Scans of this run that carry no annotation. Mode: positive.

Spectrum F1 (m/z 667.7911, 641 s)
157.124 5; 175.134 3; 380.243 4; 409.267 4; 438.289 4; 447.295 5; 467.309 4; 563.380 4
621.421 3; 667.789 100

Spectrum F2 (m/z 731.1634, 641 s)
117.091 4; 489.317 4; 621.417 4; 679.461 4; 682.135 5; 682.464 6; 682.805 13; 683.143 5
695.453 4; 731.163 100

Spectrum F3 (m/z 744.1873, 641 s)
381.238 76; 389.251 75; 438.289 100; 447.294 77; 468.303 80; 497.326 77; 563.373 76; 696.803 88
697.140 86; 737.506 72

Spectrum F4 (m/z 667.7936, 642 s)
117.092 4; 380.248 3; 409.269 4; 438.289 4; 447.297 4; 467.313 4; 505.337 4; 563.380 4
621.420 4; 667.793 100

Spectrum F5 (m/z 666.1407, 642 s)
117.092 54; 351.226 59; 380.246 56; 389.252 58; 409.270 51; 438.289 83; 447.297 100; 467.311 73
496.331 57; 621.423 86

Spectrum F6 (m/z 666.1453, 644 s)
380.250 82; 389.257 95; 409.272 73; 438.292 100; 447.299 98; 467.313 49; 496.336 58; 505.341 85
563.383 61; 621.427 69

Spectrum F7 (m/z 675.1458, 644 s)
375.237 67; 380.250 58; 402.265 60; 409.274 68; 433.282 75; 447.299 63; 460.309 100; 460.807 48
467.815 74; 563.383 59

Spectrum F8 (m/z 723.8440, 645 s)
175.138 45; 446.288 43; 475.312 41; 505.342 42; 667.464 78; 667.799 100; 668.129 83; 668.463 71
682.136 52; 682.469 51

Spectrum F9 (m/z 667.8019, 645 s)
380.253 3; 389.260 4; 409.275 3; 438.296 3; 447.300 4; 467.320 3; 496.338 3; 505.345 3
563.387 3; 667.802 100

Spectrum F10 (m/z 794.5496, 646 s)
117.092 8; 381.240 9; 667.800 13; 716.495 9; 731.838 9; 745.518 12; 745.854 9; 746.181 14
746.858 10; 794.550 100

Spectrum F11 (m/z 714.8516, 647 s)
419.270 44; 424.781 31; 438.297 33; 447.304 33; 453.303 37; 535.358 35; 667.469 100; 667.802 86
668.140 56; 668.470 38

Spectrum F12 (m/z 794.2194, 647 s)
175.136 18; 403.762 11; 439.291 11; 467.306 10; 667.460 20; 667.847 12; 731.170 11; 745.512 11
746.527 13; 794.216 100

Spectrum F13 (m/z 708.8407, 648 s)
117.094 83; 389.260 58; 395.262 59; 409.273 80; 424.281 70; 438.296 78; 453.302 65; 511.346 93
511.843 57; 667.470 100

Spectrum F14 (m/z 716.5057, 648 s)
117.093 2; 389.260 2; 424.284 2; 447.306 2; 477.312 2; 667.806 3; 668.138 3; 679.477 3
709.491 2; 716.505 100

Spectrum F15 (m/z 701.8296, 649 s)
371.255 4; 375.246 8; 389.261 6; 460.809 4; 505.347 5; 525.361 4; 549.383 4; 679.464 5
682.472 7; 701.829 100

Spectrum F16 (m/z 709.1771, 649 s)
380.252 47; 395.260 71; 409.278 50; 419.274 52; 424.287 43; 453.307 75; 467.320 48; 568.380 44
667.471 100; 667.803 73

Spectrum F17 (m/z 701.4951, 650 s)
117.093 4; 351.235 3; 431.286 3; 438.298 5; 447.302 3; 460.314 4; 563.394 3; 607.421 3
621.436 3; 701.494 100

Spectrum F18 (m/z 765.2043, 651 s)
402.781 4; 496.345 4; 533.353 4; 584.392 4; 686.817 4; 716.176 9; 716.499 17; 716.840 13
717.511 5; 765.205 100

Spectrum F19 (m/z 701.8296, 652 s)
375.244 2; 402.269 2; 409.274 4; 438.299 3; 447.305 3; 460.314 3; 467.317 2; 489.335 3
505.349 3; 701.830 100

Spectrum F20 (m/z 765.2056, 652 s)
186.128 3; 351.235 3; 439.280 3; 446.292 3; 468.318 4; 716.170 3; 716.504 4; 717.172 4
717.491 3; 765.205 100

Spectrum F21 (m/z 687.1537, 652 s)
175.138 6; 389.257 6; 447.306 7; 621.432 7; 622.430 8; 667.471 7; 668.141 7; 679.476 8
685.479 7; 687.153 100

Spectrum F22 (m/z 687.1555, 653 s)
186.129 4; 380.256 5; 389.261 5; 438.297 5; 467.316 7; 467.825 4; 496.840 5; 621.440 5
667.480 5; 687.154 100

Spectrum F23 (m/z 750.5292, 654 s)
99.084 4; 117.095 6; 157.110 4; 563.383 4; 679.478 4; 701.493 11; 701.831 11; 702.163 10
702.505 8; 750.530 100

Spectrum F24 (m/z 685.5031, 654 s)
380.262 73; 389.261 82; 438.297 80; 447.307 66; 467.321 75; 467.823 64; 505.349 48; 621.436 50
679.475 100; 682.488 60

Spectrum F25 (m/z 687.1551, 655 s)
313.206 3; 380.256 3; 389.261 4; 409.277 5; 438.300 4; 447.306 4; 467.320 4; 563.393 4
621.442 3; 687.156 100

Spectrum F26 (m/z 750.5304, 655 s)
359.234 3; 380.753 3; 447.306 5; 482.328 3; 496.348 3; 701.496 6; 701.829 8; 702.164 12
702.504 5; 750.532 100

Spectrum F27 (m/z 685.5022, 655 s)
380.256 66; 389.263 70; 409.278 78; 438.298 70; 447.305 74; 467.320 55; 496.341 69; 505.351 56
563.394 67; 679.481 100

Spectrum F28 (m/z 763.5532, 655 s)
409.283 93; 409.775 66; 439.291 72; 526.357 67; 555.375 75; 621.432 60; 681.455 65; 716.163 100
716.835 77; 717.180 79

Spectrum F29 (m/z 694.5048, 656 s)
175.140 54; 380.258 69; 389.260 95; 409.279 65; 431.291 100; 431.787 54; 433.290 71; 438.295 67
460.317 63; 505.347 62

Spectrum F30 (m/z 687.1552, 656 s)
117.095 3; 389.261 3; 409.279 3; 438.299 2; 496.341 4; 505.348 3; 563.393 4; 621.436 3
679.479 4; 687.156 100

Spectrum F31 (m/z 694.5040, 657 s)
380.259 100; 389.264 90; 402.271 79; 409.276 77; 431.294 74; 438.303 79; 460.311 100; 467.325 90
496.844 73; 518.356 86

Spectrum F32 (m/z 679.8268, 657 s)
117.095 57; 380.253 48; 389.262 51; 409.278 52; 438.299 69; 438.803 51; 447.306 100; 467.321 93
496.345 62; 563.395 46

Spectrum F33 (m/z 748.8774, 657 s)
175.138 40; 447.303 36; 504.344 37; 511.352 36; 621.433 33; 701.499 92; 701.828 100; 702.164 42
702.501 67; 745.860 38

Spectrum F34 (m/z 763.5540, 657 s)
99.083 81; 352.222 75; 439.286 92; 449.286 79; 555.380 71; 621.442 95; 686.821 95; 687.481 87
737.524 85; 739.508 100

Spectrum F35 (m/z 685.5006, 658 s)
313.206 53; 380.256 55; 389.263 57; 409.277 62; 438.299 74; 447.304 100; 467.319 67; 505.348 58
621.432 56; 679.481 73

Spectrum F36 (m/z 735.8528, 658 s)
380.254 7; 438.798 4; 447.305 4; 453.305 3; 477.317 4; 686.820 10; 687.155 9; 687.486 14
687.822 7; 735.852 100

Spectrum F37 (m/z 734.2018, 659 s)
361.224 21; 447.305 21; 460.320 20; 467.325 21; 482.833 20; 511.357 29; 686.819 77; 687.155 73
687.484 100; 687.817 47

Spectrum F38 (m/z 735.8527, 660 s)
389.261 3; 409.278 3; 424.284 3; 467.320 3; 511.346 4; 686.822 5; 687.152 8; 687.487 12
687.821 4; 735.854 100

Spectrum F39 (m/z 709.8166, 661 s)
431.785 8; 686.817 81; 686.930 9; 687.151 100; 687.492 55; 687.820 27; 688.154 8; 706.495 9
706.828 10; 707.736 18

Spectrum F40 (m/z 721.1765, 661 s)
175.138 13; 409.284 9; 438.298 9; 496.345 10; 496.850 8; 605.426 8; 701.496 31; 701.832 22
702.169 10; 721.174 100

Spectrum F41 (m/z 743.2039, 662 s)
446.802 16; 475.312 16; 620.428 15; 686.821 100; 687.154 62; 687.487 50; 688.154 19; 701.832 18
721.514 19; 721.856 14

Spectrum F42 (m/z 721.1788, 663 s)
99.082 4; 157.110 4; 433.290 6; 447.306 6; 460.306 7; 489.337 5; 505.347 5; 679.482 4
701.825 6; 721.179 100

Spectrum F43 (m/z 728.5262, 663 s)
117.093 45; 395.260 32; 409.275 49; 424.286 37; 453.307 43; 540.379 30; 686.818 65; 687.154 100
687.487 51; 706.508 30

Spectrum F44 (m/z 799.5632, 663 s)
438.295 10; 461.304 11; 686.817 21; 687.144 24; 735.534 15; 750.521 14; 751.210 10; 751.539 13
795.565 10; 799.564 100

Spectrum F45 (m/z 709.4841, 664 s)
686.817 70; 687.154 100; 687.491 63; 687.831 28; 688.158 26; 705.825 22; 706.169 25; 706.498 87
706.831 20; 707.168 25

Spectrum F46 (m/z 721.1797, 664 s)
108.086 3; 117.096 4; 373.248 3; 409.280 5; 496.343 3; 518.360 6; 547.383 3; 549.372 3
621.440 3; 721.180 100

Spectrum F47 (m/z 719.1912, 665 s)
380.264 70; 402.268 88; 431.293 73; 433.292 92; 438.297 100; 447.306 97; 460.312 96; 505.347 76
621.440 67; 679.477 82

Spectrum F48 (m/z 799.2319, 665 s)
157.126 8; 438.307 10; 468.315 9; 686.817 10; 687.147 9; 720.839 12; 735.527 9; 750.193 16
750.861 18; 799.230 100

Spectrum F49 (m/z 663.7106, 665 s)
397.264 17; 424.279 18; 432.274 20; 436.293 18; 438.294 25; 554.869 18; 562.300 17; 604.080 17
621.427 20; 663.710 100

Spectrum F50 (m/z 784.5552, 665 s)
439.783 6; 482.328 8; 504.841 6; 583.423 7; 686.822 6; 687.160 6; 735.517 10; 735.852 22
736.193 23; 784.555 100

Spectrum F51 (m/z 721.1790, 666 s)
380.256 3; 402.273 2; 409.278 3; 431.290 3; 433.290 2; 447.304 4; 460.314 3; 489.333 3
496.348 3; 721.179 100

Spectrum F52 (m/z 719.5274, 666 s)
186.128 55; 380.257 64; 389.262 52; 402.273 57; 431.296 50; 447.310 100; 496.343 80; 505.347 60
621.435 60; 665.455 51

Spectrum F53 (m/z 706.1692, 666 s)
389.266 9; 438.300 8; 496.340 7; 525.367 6; 554.383 6; 686.820 17; 687.157 15; 687.486 6
702.486 6; 706.168 100

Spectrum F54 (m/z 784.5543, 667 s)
233.184 7; 438.792 4; 467.324 4; 482.325 4; 665.466 4; 735.524 7; 735.859 20; 736.190 10
736.521 6; 784.555 100

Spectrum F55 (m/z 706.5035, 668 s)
117.094 4; 389.257 5; 409.278 5; 447.309 4; 467.325 6; 505.348 6; 563.392 4; 686.820 9
687.149 5; 706.503 100

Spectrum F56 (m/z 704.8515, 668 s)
351.234 65; 389.260 82; 409.279 94; 438.299 94; 447.302 91; 467.321 100; 496.347 65; 505.352 95
554.891 52; 679.479 63

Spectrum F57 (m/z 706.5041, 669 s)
389.264 3; 409.279 5; 438.299 5; 438.801 3; 447.305 4; 467.327 4; 496.342 3; 505.353 3
679.481 3; 706.505 100

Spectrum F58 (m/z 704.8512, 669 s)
380.256 65; 389.263 64; 409.278 86; 438.300 66; 438.801 60; 447.306 100; 496.344 71; 505.348 81
621.436 69; 679.481 66

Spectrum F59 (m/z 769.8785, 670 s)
453.310 6; 504.343 5; 525.364 5; 695.476 6; 720.842 13; 721.180 5; 721.514 12; 721.854 8
722.179 8; 769.880 100

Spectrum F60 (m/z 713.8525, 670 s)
117.094 91; 389.265 59; 431.291 93; 431.792 52; 438.301 57; 460.314 66; 467.322 74; 518.350 74
711.242 60; 711.491 100

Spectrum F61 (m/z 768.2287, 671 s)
117.092 22; 409.275 26; 446.294 17; 467.823 15; 475.321 15; 504.341 22; 720.842 81; 721.180 100
721.517 44; 722.180 16

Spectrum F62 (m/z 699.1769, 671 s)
157.108 59; 313.206 55; 389.260 50; 409.275 92; 438.303 100; 447.304 89; 467.319 77; 496.344 62
505.350 62; 525.365 63

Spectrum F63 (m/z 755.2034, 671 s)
424.278 12; 460.318 10; 482.823 9; 706.167 15; 706.504 45; 706.838 31; 707.180 27; 707.512 10
735.519 12; 755.202 100

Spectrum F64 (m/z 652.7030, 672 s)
373.262 17; 410.259 16; 453.303 23; 465.304 18; 467.812 15; 473.829 15; 496.351 24; 577.396 15
616.422 16; 652.698 100

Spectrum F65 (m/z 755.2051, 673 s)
99.082 6; 313.211 5; 467.326 8; 706.165 18; 706.499 24; 706.837 22; 707.171 12; 707.497 7
707.537 6; 755.206 100

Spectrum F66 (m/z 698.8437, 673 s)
371.251 63; 380.257 68; 389.265 73; 409.279 83; 438.300 100; 438.804 63; 467.323 97; 467.824 70
496.341 64; 505.349 69

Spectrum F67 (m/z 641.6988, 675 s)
90.066 31; 97.072 27; 327.240 28; 343.231 24; 375.251 33; 409.774 26; 430.310 26; 460.312 26
639.371 28; 641.690 100

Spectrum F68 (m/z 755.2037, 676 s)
175.137 4; 395.268 4; 453.309 4; 496.343 5; 621.444 4; 706.172 7; 706.505 18; 706.839 16
707.172 5; 755.204 100

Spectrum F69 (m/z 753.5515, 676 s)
361.234 16; 424.284 20; 467.318 24; 505.347 15; 540.870 16; 706.171 96; 706.504 100; 706.836 66
707.174 35; 737.520 21

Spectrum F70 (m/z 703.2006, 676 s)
351.237 76; 380.256 60; 389.263 100; 409.281 90; 438.302 96; 447.308 99; 467.321 91; 467.823 65
496.345 71; 563.393 65

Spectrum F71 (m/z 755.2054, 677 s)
409.278 3; 453.306 3; 460.316 3; 540.382 3; 706.171 4; 706.506 9; 706.840 10; 707.170 5
707.510 3; 755.203 100

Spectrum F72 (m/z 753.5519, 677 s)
380.253 22; 438.303 19; 447.309 18; 453.304 21; 511.359 16; 706.171 86; 706.503 81; 706.835 100
707.174 30; 707.506 21

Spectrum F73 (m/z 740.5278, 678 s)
179.119 9; 389.274 6; 467.318 7; 489.338 8; 497.357 6; 518.357 6; 720.842 8; 721.187 8
721.515 6; 740.526 100

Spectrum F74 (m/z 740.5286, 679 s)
87.047 4; 179.125 4; 402.273 5; 409.276 5; 460.309 6; 496.350 5; 518.352 5; 613.436 5
721.187 5; 740.530 100

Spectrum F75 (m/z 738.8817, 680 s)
117.095 58; 179.121 33; 402.769 34; 409.277 46; 438.298 52; 438.796 42; 460.318 100; 496.342 45
576.896 38; 735.861 45

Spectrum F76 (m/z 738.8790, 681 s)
165.963 77; 215.151 81; 380.264 81; 431.796 74; 438.301 72; 447.311 91; 489.338 96; 496.344 74
736.512 100; 736.769 75

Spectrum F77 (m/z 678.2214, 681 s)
117.094 24; 296.204 16; 395.723 16; 512.343 15; 527.353 14; 547.374 19; 547.887 14; 577.401 16
676.480 13; 678.225 100

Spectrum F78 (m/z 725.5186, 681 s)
380.259 9; 409.281 11; 438.805 9; 505.352 10; 525.358 7; 706.172 22; 706.512 23; 706.842 14
721.500 8; 725.519 100

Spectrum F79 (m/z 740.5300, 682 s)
375.250 4; 402.271 4; 460.317 6; 467.325 5; 489.335 5; 518.364 3; 547.375 4; 554.391 4
737.524 3; 740.531 100

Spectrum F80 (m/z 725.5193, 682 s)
99.082 7; 389.268 8; 409.278 9; 438.302 9; 496.340 8; 621.439 8; 706.174 14; 706.511 17
706.839 15; 725.518 100

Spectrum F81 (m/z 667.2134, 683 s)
158.970 18; 374.237 24; 409.275 28; 421.278 20; 431.299 16; 483.329 18; 556.393 22; 612.425 18
651.459 16; 667.218 100

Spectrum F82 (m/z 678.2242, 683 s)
310.699 17; 315.187 19; 351.241 17; 374.232 18; 403.270 23; 403.294 16; 467.330 21; 487.916 16
525.359 27; 678.223 100

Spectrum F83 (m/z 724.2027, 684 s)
186.130 90; 389.261 71; 438.304 65; 447.307 100; 467.325 76; 467.824 88; 505.346 66; 680.492 64
721.177 94; 721.515 74

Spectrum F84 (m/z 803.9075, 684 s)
468.310 8; 497.345 9; 555.372 9; 563.395 7; 576.394 7; 706.497 7; 754.872 9; 755.542 11
755.883 7; 803.904 100

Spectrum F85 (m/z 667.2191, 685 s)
233.816 16; 321.696 17; 424.285 22; 449.289 21; 518.365 18; 554.395 19; 585.393 16; 606.401 28
625.403 20; 667.217 100

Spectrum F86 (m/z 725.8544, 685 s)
380.260 6; 409.280 5; 438.300 5; 467.322 5; 496.347 4; 505.347 4; 525.368 5; 563.397 4
706.176 4; 725.855 100

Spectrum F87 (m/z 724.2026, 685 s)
117.094 49; 409.281 68; 438.303 100; 438.803 48; 447.306 62; 467.322 77; 496.346 63; 525.371 47
621.441 52; 679.485 55

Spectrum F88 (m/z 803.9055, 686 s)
186.127 10; 438.298 9; 438.804 9; 525.365 9; 725.533 10; 725.860 11; 755.209 17; 755.558 18
755.866 15; 803.909 100

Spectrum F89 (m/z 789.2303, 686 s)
380.258 6; 511.353 6; 593.405 6; 740.528 21; 740.863 27; 741.194 11; 741.531 9; 741.571 9
741.876 10; 789.231 100

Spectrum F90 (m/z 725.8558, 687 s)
186.130 3; 380.258 4; 409.281 5; 438.302 5; 438.802 3; 447.309 4; 467.323 6; 496.348 4
525.868 3; 725.856 100

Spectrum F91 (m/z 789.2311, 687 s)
117.096 7; 409.778 7; 424.293 7; 475.317 8; 562.391 8; 740.209 9; 740.534 16; 740.859 12
741.209 11; 789.229 100

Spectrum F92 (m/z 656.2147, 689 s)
197.121 36; 401.261 31; 409.723 31; 438.302 30; 512.359 42; 518.358 30; 525.377 36; 629.013 30
640.926 36; 656.214 100

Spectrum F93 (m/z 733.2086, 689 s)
175.139 50; 203.098 51; 351.739 64; 402.777 53; 409.283 65; 431.300 100; 438.302 84; 489.337 55
496.856 54; 518.870 57

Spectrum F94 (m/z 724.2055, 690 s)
380.259 59; 389.265 65; 409.282 100; 438.306 73; 447.309 74; 467.325 88; 496.345 93; 525.370 54
621.438 69; 679.489 62

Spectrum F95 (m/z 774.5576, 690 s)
447.312 8; 453.312 15; 482.332 9; 725.524 18; 725.859 39; 726.196 20; 726.526 14; 726.864 13
755.208 8; 774.559 100

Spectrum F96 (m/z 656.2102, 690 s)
327.669 10; 438.820 10; 460.978 10; 466.311 14; 474.006 11; 505.341 11; 612.440 12; 621.432 13
654.458 10; 656.210 100

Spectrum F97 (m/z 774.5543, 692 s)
175.142 5; 438.303 5; 540.864 5; 725.527 19; 725.853 37; 726.185 25; 726.528 14; 726.860 5
727.521 6; 774.555 100

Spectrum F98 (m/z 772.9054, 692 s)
186.132 12; 371.253 16; 395.274 12; 424.287 14; 447.310 21; 725.518 70; 725.856 100; 726.186 93
726.527 30; 727.205 13

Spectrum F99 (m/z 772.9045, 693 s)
438.801 13; 467.326 13; 496.352 18; 496.854 14; 511.856 18; 540.374 15; 725.520 100; 725.854 84
726.192 76; 726.527 51

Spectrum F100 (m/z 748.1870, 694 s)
406.250 10; 725.521 69; 725.855 100; 726.194 68; 726.529 27; 726.860 20; 727.570 10; 744.856 13
745.202 19; 746.533 13

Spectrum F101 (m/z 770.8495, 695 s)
380.261 17; 482.823 17; 511.350 17; 540.376 14; 621.446 14; 679.486 17; 725.520 65; 725.855 100
726.186 76; 726.533 25

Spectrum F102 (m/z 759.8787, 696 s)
186.133 7; 313.206 6; 373.753 7; 379.246 7; 431.802 6; 438.310 9; 447.310 9; 525.371 7
738.531 6; 759.880 100

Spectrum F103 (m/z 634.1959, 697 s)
330.720 19; 367.236 24; 446.294 28; 452.785 20; 464.977 23; 476.432 21; 489.848 21; 584.405 20
632.463 22; 634.196 100

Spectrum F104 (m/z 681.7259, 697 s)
144.084 16; 197.119 18; 244.170 15; 417.282 21; 439.291 17; 484.984 16; 497.848 16; 569.897 16
678.209 18; 681.726 100

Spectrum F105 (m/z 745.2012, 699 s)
313.210 11; 438.306 13; 438.798 13; 496.352 13; 583.407 11; 725.521 38; 725.858 36; 726.187 47
726.536 15; 745.203 100

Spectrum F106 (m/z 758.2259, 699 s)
233.183 97; 373.248 74; 375.249 53; 409.279 78; 438.808 50; 460.315 68; 467.326 87; 489.330 100
489.836 64; 496.345 65

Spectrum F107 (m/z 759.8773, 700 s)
186.132 6; 375.247 4; 431.285 8; 438.803 4; 447.302 4; 467.318 4; 489.333 5; 491.327 5
563.397 4; 759.877 100

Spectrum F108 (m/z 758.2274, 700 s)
117.093 78; 186.129 75; 373.247 81; 409.278 69; 409.782 91; 438.298 100; 447.309 64; 460.809 70
505.347 63; 754.898 68

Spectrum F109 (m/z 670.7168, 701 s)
99.086 12; 240.120 13; 403.260 18; 432.280 12; 468.317 14; 489.338 13; 511.355 12; 566.373 12
668.432 15; 670.715 100

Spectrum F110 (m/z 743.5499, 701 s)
117.094 66; 186.130 52; 389.265 51; 438.298 90; 447.309 66; 467.324 75; 467.829 63; 525.365 56
679.485 72; 740.526 100

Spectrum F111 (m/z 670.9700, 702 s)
313.210 37; 397.255 36; 417.277 40; 432.305 34; 468.319 32; 489.347 59; 490.334 40; 532.707 32
669.428 31; 670.970 100

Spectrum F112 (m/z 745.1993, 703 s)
380.254 5; 389.263 5; 409.275 4; 438.300 4; 447.306 5; 467.324 4; 467.825 4; 525.366 4
725.512 4; 745.198 100

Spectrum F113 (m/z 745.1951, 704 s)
351.232 3; 380.751 4; 409.276 4; 467.317 5; 467.822 4; 496.339 3; 505.349 3; 525.362 3
679.475 4; 745.195 100

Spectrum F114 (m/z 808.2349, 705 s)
252.977 9; 482.926 10; 554.389 9; 745.200 16; 745.528 9; 759.536 20; 759.873 31; 760.203 32
760.540 17; 808.234 100

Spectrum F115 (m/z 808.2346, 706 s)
359.228 20; 475.316 21; 592.413 19; 649.450 22; 759.530 28; 759.863 56; 760.223 23; 760.534 17
760.868 27; 808.235 100

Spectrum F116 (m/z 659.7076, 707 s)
108.087 23; 363.212 24; 380.757 25; 381.245 39; 410.279 23; 503.320 34; 533.360 32; 613.411 25
648.873 24; 659.706 100

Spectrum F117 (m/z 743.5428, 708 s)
380.253 76; 389.260 87; 409.278 100; 438.299 88; 447.304 77; 467.320 98; 496.339 71; 505.348 91
525.364 78; 679.479 83

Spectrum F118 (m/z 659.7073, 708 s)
215.149 13; 302.167 13; 338.893 14; 374.242 17; 377.222 13; 435.270 18; 482.360 13; 562.388 14
648.271 13; 659.707 100

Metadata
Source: Mus musculus
MS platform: maXis
Treatment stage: Post-treatment
Time: day after treatment: d14
Material: feces
Method: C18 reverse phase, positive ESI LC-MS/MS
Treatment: drinking water only (control)
